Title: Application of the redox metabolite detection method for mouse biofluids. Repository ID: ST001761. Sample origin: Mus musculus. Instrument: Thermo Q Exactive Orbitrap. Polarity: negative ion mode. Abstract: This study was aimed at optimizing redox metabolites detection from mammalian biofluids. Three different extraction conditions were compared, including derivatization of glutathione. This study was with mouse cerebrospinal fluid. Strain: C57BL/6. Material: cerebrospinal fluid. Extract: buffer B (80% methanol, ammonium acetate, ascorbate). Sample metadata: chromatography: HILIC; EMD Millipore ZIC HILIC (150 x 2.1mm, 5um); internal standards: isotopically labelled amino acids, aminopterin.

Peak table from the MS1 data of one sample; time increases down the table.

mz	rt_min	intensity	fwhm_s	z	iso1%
286.057	4.63	1.7e4	29	-	-
141.056	4.66	2.1e4	9	-	-
77.970	4.66	1.9e4	20	-	-
300.036	4.66	1.8e4	8	-	-
213.143	4.66	1.7e4	14	-	-
212.057	4.68	3.3e4	24	-	-
271.018	4.68	3.0e4	21	-	-
231.984	4.68	2.2e4	24	-	-
125.097	4.68	2.1e4	8	-	-
123.009	4.68	2.0e4	27	-	-
167.046	4.68	1.9e4	38	-	-
183.139	4.68	1.8e4	8	-	-
139.015	4.68	1.7e4	9	-	-
96.977	4.71	1.1e5	5	-	-
112.052	4.71	8.7e4	18	-	-
245.030	4.71	8.2e4	21	-	-
181.014	4.71	7.5e4	27	-	-
244.985	4.71	3.4e4	11	-	-
280.903	4.71	3.1e4	8	-	-
140.035	4.71	2.9e4	50	-	-
230.031	4.71	2.7e4	5	-	-
229.035	4.71	2.7e4	17	-	-
252.073	4.71	2.4e4	9	-	-
180.034	4.71	2.3e4	33	-	-
179.525	4.71	2.3e4	12	-	-
86.025	4.71	1.9e4	18	-	-
221.155	4.71	1.9e4	15	-	-
360.058	4.73	5.0e4	21	-	-
116.035	4.73	4.2e4	124	-	-
156.943	4.73	2.6e4	14	-	-
152.983	4.73	2.5e4	12	-	-
211.134	4.73	2.4e4	56	-	-
157.051	4.73	2.1e4	8	-	-
212.002	4.73	2.1e4	9	-	-
353.216	4.73	1.7e4	11	-	-
180.989	4.76	2.2e4	8	-	-
187.061	4.76	1.8e4	8	-	-
196.029	4.76	1.8e4	9	-	-
163.077	4.76	1.8e4	9	-	-
211.025	4.78	4.1e4	29	-	-
182.989	4.78	2.5e4	18	-	-
142.051	4.78	2.4e4	26	-	-
257.925	4.78	2.1e4	8	-	-
165.997	4.78	2.1e4	32	-	-
113.036	4.78	1.7e4	6	-	-
236.174	4.78	1.7e4	8	-	-
96.977	4.81	1.1e5	6	-	-
210.002	4.81	3.3e4	15	-	-
173.046	4.81	2.3e4	32	-	-
155.046	4.81	2.0e4	15	-	-
249.171	4.81	1.8e4	9	-	-
293.143	4.81	1.7e4	17	-	-
316.068	4.83	3.6e4	27	-	-
234.000	4.83	2.1e4	9	-	-
167.038	4.83	2.0e4	17	-	-
174.955	4.83	1.8e4	12	-	-
319.067	4.83	1.7e4	6	-	-
306.058	4.83	1.7e4	10	-	-
298.914	4.86	6.1e4	44	-	-
291.036	4.86	5.6e4	24	-	-
186.013	4.86	2.8e4	9	-	-
331.031	4.86	2.7e4	5	-	-
299.044	4.86	2.4e4	9	-	-
199.072	4.86	2.2e4	9	-	-
149.061	4.86	1.9e4	9	-	-
228.052	4.86	1.8e4	12	-	-
327.036	4.88	2.4e4	4	-	-
130.051	4.88	1.1e5	32	-	-
111.020	4.88	6.7e4	29	-	-
239.067	4.88	5.6e4	21	-	-
257.981	4.88	3.1e4	3	-	-
332.062	4.88	2.4e4	7	-	-
201.113	4.88	2.1e4	29	-	-
141.067	4.88	2.0e4	6	-	-
364.991	4.88	1.9e4	3	-	-
173.096	4.91	5.7e4	23	-	-
93.019	4.91	3.7e4	14	-	-
276.932	4.91	3.3e4	41	-	-
199.098	4.91	2.9e4	54	-	-
184.025	4.91	1.8e4	23	-	-
139.015	4.91	1.8e4	11	-	-
315.084	4.93	9.3e4	23	1	17
169.014	4.93	2.8e4	33	-	-
159.066	4.93	2.7e4	6	-	-
156.075	4.93	2.5e4	20	-	-
153.092	4.93	2.1e4	12	-	-
259.955	4.93	1.7e4	10	-	-
174.041	4.96	2.9e4	20	-	-
230.031	4.96	2.6e4	12	-	-
167.037	4.96	2.2e4	14	-	-
173.958	4.96	2.2e4	15	-	-
297.917	4.96	2.0e4	12	-	-
322.078	4.96	1.7e4	11	-	-
394.966	4.98	1.1e5	5	-	-
341.196	4.98	1.7e4	33	-	-
293.051	4.98	3.4e4	12	-	-
240.051	4.98	3.1e4	17	-	-
221.182	4.98	2.9e4	5	-	-
161.046	4.98	2.7e4	39	-	-
88.988	4.98	2.2e4	14	-	-
105.056	4.98	2.1e4	21	-	-
125.900	4.98	2.0e4	9	-	-
395.390	4.98	1.9e4	14	-	-
250.057	5.01	8.5e4	23	-	-
160.062	5.01	5.5e4	24	-	-
187.061	5.01	2.5e4	20	-	-
374.045	5.01	2.2e4	5	-	-
157.051	5.01	1.9e4	14	-	-
154.051	5.01	1.7e4	8	-	-
444.090	5.01	1.7e4	9	-	-
89.021	5.03	5.1e4	6	-	-
244.046	5.03	5.1e4	20	-	-
145.062	5.03	4.3e4	21	-	-
127.040	5.03	3.0e4	30	-	-
182.964	5.03	2.5e4	12	-	-
251.096	5.03	2.5e4	8	-	-
243.051	5.03	2.3e4	11	-	-
139.051	5.03	2.2e4	32	-	-
233.191	5.03	2.1e4	5	-	-
125.097	5.03	1.8e4	15	-	-
295.264	5.03	1.7e4	11	-	-
245.078	5.05	4.5e4	18	-	-
430.091	5.06	2.6e4	12	-	-
159.041	5.06	2.6e4	17	-	-
128.997	5.06	2.4e4	50	-	-
166.015	5.06	2.3e4	14	-	-
112.999	5.06	1.9e4	14	-	-
373.042	5.08	9.4e4	20	-	-
373.986	5.08	7.2e4	20	-	-
207.139	5.08	2.7e4	15	-	-
159.103	5.08	2.2e4	56	-	-
262.153	5.08	1.9e4	9	-	-
259.921	5.08	1.8e4	8	-	-
93.019	5.11	3.1e4	6	-	-
144.976	5.11	2.3e4	26	-	-
166.051	5.11	1.8e4	9	-	-
96.009	5.13	1.0e5	26	-	-
141.007	5.13	8.7e4	23	-	-
156.964	5.13	2.3e4	14	-	-
213.143	5.13	1.9e4	26	-	-
423.030	5.16	7.7e4	17	-	-
123.020	5.16	3.3e4	42	-	-
163.113	5.16	2.9e4	74	-	-
185.020	5.16	2.6e4	21	-	-
236.105	5.16	2.0e4	42	-	-
173.118	5.16	1.9e4	8	-	-
89.002	5.16	1.7e4	12	-	-
401.048	5.18	1.2e5	18	1	21
350.110	5.18	3.9e4	26	-	-
161.981	5.18	7.6e4	21	-	-
121.041	5.18	3.3e4	72	-	-
235.082	5.18	3.0e4	21	-	-
189.976	5.18	2.9e4	20	-	-
139.999	5.18	2.8e4	27	-	-
200.010	5.18	2.8e4	12	-	-
143.035	5.18	2.3e4	12	-	-
358.881	5.18	1.9e4	3	-	-
227.129	5.18	1.8e4	6	-	-
346.042	5.20	2.1e4	20	-	-
167.994	5.21	7.5e4	26	-	-
188.045	5.21	6.8e4	24	-	-
93.019	5.21	3.8e4	8	-	-
451.963	5.21	2.7e4	5	-	-
115.021	5.21	2.7e4	15	-	-
138.941	5.21	2.5e4	17	-	-
89.047	5.21	2.3e4	18	-	-
201.973	5.21	2.2e4	15	-	-
138.056	5.21	2.1e4	9	-	-
212.075	5.21	2.0e4	11	-	-
154.943	5.21	2.0e4	11	-	-
168.013	5.21	1.7e4	9	-	-
136.949	5.21	1.7e4	8	-	-
316.011	5.21	1.7e4	11	-	-
360.889	5.23	3.2e4	8	-	-
159.066	5.23	3.0e4	9	-	-
96.970	5.23	2.5e4	12	-	-
144.030	5.23	2.4e4	18	-	-
136.028	5.23	2.3e4	12	-	-
242.176	5.23	2.0e4	3	-	-
89.027	5.26	9.2e4	11	-	-
222.002	5.26	5.3e4	24	-	-
96.993	5.26	1.8e4	6	-	-
287.089	5.26	1.7e4	12	-	-
125.061	5.26	1.7e4	21	-	-
221.012	5.28	7.4e4	15	-	-
229.968	5.28	4.2e4	24	-	-
169.087	5.28	4.0e4	51	-	-
124.007	5.28	3.3e4	23	-	-
295.940	5.28	2.9e4	21	-	-
125.097	5.28	2.2e4	24	-	-
89.034	5.28	2.1e4	8	-	-
163.025	5.31	5.3e4	47	-	-
246.062	5.31	3.8e4	20	-	-
223.134	5.31	2.9e4	5	-	-
131.071	5.31	2.4e4	48	-	-
336.899	5.31	2.3e4	8	-	-
77.970	5.31	2.1e4	35	-	-
563.090	5.31	1.9e4	14	-	-
113.036	5.31	1.8e4	20	-	-
381.232	5.31	1.7e4	5	-	-
284.003	5.31	1.7e4	20	-	-
127.004	5.34	3.6e4	60	-	-
146.046	5.34	2.5e4	35	-	-
312.915	5.34	2.0e4	8	-	-
167.038	5.34	1.7e4	24	-	-
89.021	5.36	8.1e4	5	-	-
183.103	5.36	3.4e4	48	-	-
134.047	5.36	3.4e4	30	-	-
173.082	5.36	2.7e4	36	-	-
187.061	5.36	2.3e4	24	-	-
159.067	5.36	2.2e4	9	-	-
397.227	5.36	2.1e4	8	-	-
94.984	5.36	2.0e4	6	-	-
89.002	5.36	1.9e4	6	-	-
125.061	5.36	1.9e4	6	-	-
141.056	5.36	1.8e4	8	-	-
89.027	5.41	8.1e4	8	-	-
236.106	5.41	2.2e4	5	-	-
213.143	5.41	2.0e4	11	-	-
171.078	5.44	8.9e4	20	-	-
223.077	5.44	2.0e4	10	-	-
400.869	5.46	1.7e4	8	-	-
127.051	5.46	6.1e4	23	-	-
125.900	5.46	3.4e4	8	-	-
156.943	5.46	3.0e4	36	-	-
260.929	5.46	2.7e4	4	-	-
235.954	5.46	2.6e4	6	-	-
172.025	5.46	2.2e4	32	-	-
173.958	5.46	2.1e4	23	-	-
282.911	5.46	2.0e4	5	-	-
154.943	5.46	2.0e4	8	-	-
143.035	5.49	1.9e4	17	-	-
140.035	5.49	1.9e4	18	-	-
228.015	5.49	1.7e4	8	-	-
109.041	5.51	6.1e4	32	-	-
131.091	5.51	2.1e4	8	-	-
103.015	5.54	4.2e4	21	-	-
155.002	5.54	3.9e4	11	-	-
134.047	5.54	3.2e4	9	-	-
194.940	5.54	3.1e4	65	-	-
138.056	5.54	2.0e4	6	-	-
173.118	5.54	1.9e4	8	-	-
182.964	5.54	1.9e4	20	-	-
191.108	5.54	1.8e4	9	-	-
193.072	5.56	1.0e5	20	-	-
233.030	5.56	6.2e4	19	-	-
320.896	5.56	5.5e4	100	-	-
136.101	5.56	2.7e4	18	-	-
261.025	5.56	2.1e4	12	-	-
465.305	5.56	2.1e4	18	-	-
101.981	5.56	2.1e4	14	-	-
125.024	5.56	1.8e4	33	-	-
233.191	5.56	1.8e4	5	-	-
125.900	5.59	2.6e4	9	-	-
223.036	5.59	2.0e4	9	-	-
144.976	5.59	1.8e4	27	-	-
130.051	5.59	1.8e4	21	-	-
313.931	5.59	1.7e4	11	-	-
155.002	5.61	4.6e4	6	-	-
153.031	5.61	2.5e4	39	-	-
163.077	5.61	2.1e4	27	-	-
74.994	5.61	1.8e4	11	-	-
244.046	5.61	1.8e4	6	-	-
177.041	5.64	1.1e5	21	-	-
244.906	5.64	4.1e4	36	-	-
300.036	5.64	3.2e4	24	-	-
149.061	5.64	2.1e4	8	-	-
193.009	5.64	2.0e4	14	-	-
125.061	5.64	1.8e4	20	-	-
138.941	5.64	1.7e4	24	-	-
211.025	5.66	3.2e4	32	-	-
312.914	5.66	2.7e4	30	-	-
232.046	5.66	2.4e4	26	-	-
151.077	5.66	2.1e4	24	-	-
426.860	5.66	1.9e4	9	-	-
229.035	5.66	1.9e4	6	-	-
204.913	5.69	5.4e4	101	-	-
276.932	5.69	3.7e4	23	-	-
204.971	5.69	3.4e4	15	-	-
182.989	5.69	3.4e4	30	-	-
122.036	5.69	2.7e4	35	-	-
215.020	5.69	1.7e4	8	-	-
173.009	5.71	8.0e4	18	-	-
169.018	5.71	4.2e4	11	-	-
130.015	5.71	2.0e4	8	-	-
141.031	5.71	1.9e4	17	-	-
334.896	5.74	3.4e4	15	-	-
347.062	5.74	3.1e4	5	-	-
213.041	5.74	2.9e4	33	-	-
287.089	5.74	2.2e4	16	-	-
93.019	5.74	2.1e4	12	-	-
270.942	5.74	2.0e4	8	-	-
203.020	5.76	6.6e4	18	-	-
283.057	5.76	4.0e4	17	-	-
259.057	5.76	2.1e4	12	-	-
143.035	5.76	2.0e4	11	-	-
217.036	5.76	1.8e4	9	-	-
243.015	5.79	4.1e4	20	-	-
155.010	5.79	3.4e4	17	-	-
217.083	5.79	3.3e4	15	-	-
199.025	5.79	2.4e4	14	-	-
207.139	5.79	2.3e4	51	-	-
119.035	5.81	8.4e4	17	-	-
232.925	5.81	4.5e4	21	-	-
184.968	5.81	3.1e4	54	-	-
156.943	5.81	3.0e4	23	-	-
212.002	5.81	2.0e4	9	-	-
259.921	5.81	1.8e4	7	-	-
190.010	5.84	2.9e4	15	-	-
121.041	5.84	2.1e4	14	-	-
150.017	5.86	5.9e4	15	-	-
229.083	5.86	4.2e4	20	-	-
260.041	5.86	3.9e4	15	-	-
222.915	5.86	2.8e4	16	-	-
125.900	5.86	2.2e4	14	-	-
182.964	5.86	2.1e4	23	-	-
255.982	5.88	1.9e4	12	-	-
258.921	5.89	7.1e4	95	-	-
134.049	5.89	4.7e4	12	-	-
250.057	5.89	3.5e4	17	-	-
125.036	5.89	3.0e4	74	-	-
140.986	5.89	2.4e4	15	-	-
213.014	5.89	2.3e4	17	-	-
236.005	5.89	2.3e4	6	-	-
294.135	5.89	1.8e4	9	-	-
212.075	5.89	1.8e4	29	-	-
145.087	5.89	1.8e4	11	-	-
146.046	5.89	1.8e4	12	-	-
332.063	5.89	1.7e4	8	-	-
310.878	5.91	2.6e4	8	-	-
201.113	5.91	2.6e4	42	-	-
157.051	5.91	2.3e4	53	-	-
155.046	5.91	2.2e4	11	-	-
167.058	5.91	2.1e4	15	-	-
142.999	5.94	1.1e5	29	-	-
267.073	5.94	9.0e4	20	1	15
156.943	5.94	4.0e4	15	-	-
294.904	5.94	3.6e4	59	-	-
342.047	5.94	2.7e4	16	-	-
144.975	5.94	2.5e4	27	-	-
173.957	5.94	2.4e4	33	-	-
136.101	5.94	2.0e4	14	-	-
134.973	5.94	1.9e4	8	-	-
271.083	5.96	2.4e4	11	-	-
185.057	5.96	2.2e4	30	-	-
112.999	5.96	1.8e4	36	-	-
163.076	5.99	2.8e4	6	-	-
128.997	5.99	2.5e4	45	-	-
159.066	5.99	2.5e4	30	-	-
166.015	5.99	1.9e4	38	-	-
254.015	6.01	1.1e5	17	-	-
241.145	6.01	3.4e4	16	-	-
226.997	6.01	2.7e4	18	-	-
223.077	6.01	2.3e4	9	-	-
240.099	6.01	1.9e4	17	-	-
86.025	6.01	1.8e4	26	-	-
207.051	6.04	6.6e4	20	-	-
96.970	6.04	2.5e4	24	-	-
153.092	6.04	2.3e4	42	-	-
166.023	6.04	1.9e4	14	-	-
272.041	6.04	1.8e4	11	-	-
112.988	6.06	4.0e4	36	-	-
148.044	6.06	2.8e4	15	-	-
192.103	6.09	1.8e4	9	-	-
96.977	6.11	1.1e5	44	-	-
394.966	6.11	6.8e4	5	-	-
102.056	6.11	5.1e4	148	-	-
220.147	6.11	3.5e4	9	-	-
199.134	6.11	2.8e4	21	-	-
125.900	6.11	2.6e4	14	-	-
74.025	6.11	2.4e4	38	-	-
139.938	6.11	2.2e4	8	-	-
390.958	6.11	1.9e4	9	-	-
132.930	6.11	1.7e4	6	-	-
317.019	6.13	4.0e4	20	-	-
379.052	6.14	1.2e5	23	1	20
154.058	6.14	6.7e4	18	-	-
126.020	6.14	5.3e4	26	-	-
144.958	6.14	4.3e4	23	-	-
361.042	6.14	3.6e4	14	-	-
149.995	6.14	3.2e4	17	-	-
154.991	6.14	3.1e4	6	-	-
100.040	6.14	3.1e4	9	-	-
276.073	6.14	2.8e4	24	-	-
121.041	6.14	2.1e4	15	-	-
180.976	6.16	1.2e5	21	-	-
187.072	6.16	9.9e4	18	-	-
128.007	6.16	6.0e4	23	-	-
309.009	6.16	5.4e4	19	-	-
125.991	6.16	5.3e4	18	-	-
134.047	6.16	4.0e4	44	-	-
93.019	6.16	3.6e4	15	-	-
150.002	6.16	3.6e4	176	-	-
151.051	6.16	2.3e4	21	-	-
125.097	6.16	2.2e4	8	-	-
183.139	6.16	2.0e4	9	-	-
224.028	6.16	1.8e4	8	-	-
96.977	6.19	1.2e5	14	-	-
146.973	6.19	5.7e4	23	-	-
199.098	6.19	3.2e4	137	-	-
